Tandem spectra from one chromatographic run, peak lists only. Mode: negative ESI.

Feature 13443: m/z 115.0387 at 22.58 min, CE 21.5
strong (>30%): 68.994 99.924
medium (5-30%): 71.075 71.079 97.930
weak (<5%): 71.071 98.023

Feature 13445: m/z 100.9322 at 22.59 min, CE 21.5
strong (>30%): 100.932
weak (<5%): 83.973

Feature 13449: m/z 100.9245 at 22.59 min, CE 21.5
strong (>30%): 100.925
medium (5-30%): 71.019
weak (<5%): 57.033 83.929

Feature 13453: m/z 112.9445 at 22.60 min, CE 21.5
strong (>30%): 68.994

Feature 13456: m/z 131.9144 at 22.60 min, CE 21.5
strong (>30%): 115.919
medium (5-30%): 70.052 99.924 100.932
weak (<5%): 70.048

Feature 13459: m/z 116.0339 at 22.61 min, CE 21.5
strong (>30%): 99.924
weak (<5%): 71.076 73.028 100.924

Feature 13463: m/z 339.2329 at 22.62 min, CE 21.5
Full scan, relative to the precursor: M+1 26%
strong (>30%): 339.233
weak (<5%): 163.111

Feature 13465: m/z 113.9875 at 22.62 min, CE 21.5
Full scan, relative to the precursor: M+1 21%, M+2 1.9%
strong (>30%): 68.994 69.998
medium (5-30%): 97.930 113.987
weak (<5%): 59.049 70.028

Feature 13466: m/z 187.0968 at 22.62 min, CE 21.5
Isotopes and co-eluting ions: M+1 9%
strong (>30%): 125.096 187.097
medium (5-30%): 158.892 159.893
weak (<5%): 59.012 99.924 126.099 142.897 143.070 143.899 169.087

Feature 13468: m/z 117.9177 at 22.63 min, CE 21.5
strong (>30%): 99.924 117.918
medium (5-30%): 100.924 101.923

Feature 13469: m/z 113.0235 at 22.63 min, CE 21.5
strong (>30%): 68.994

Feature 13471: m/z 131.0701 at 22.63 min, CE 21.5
strong (>30%): 87.044 99.924 113.925 131.070
medium (5-30%): 69.033 85.064 113.023 128.006

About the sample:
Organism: Solanum lycopersicum
MS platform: Thermo Q Exactive Plus Orbitrap
Run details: strain: Moneymaker; extract: isopropanol/chloroform/methanol lipid extraction; material: roots; method: C30 reversed phase, negative mode; treatment: control (no waterlogging)
Title: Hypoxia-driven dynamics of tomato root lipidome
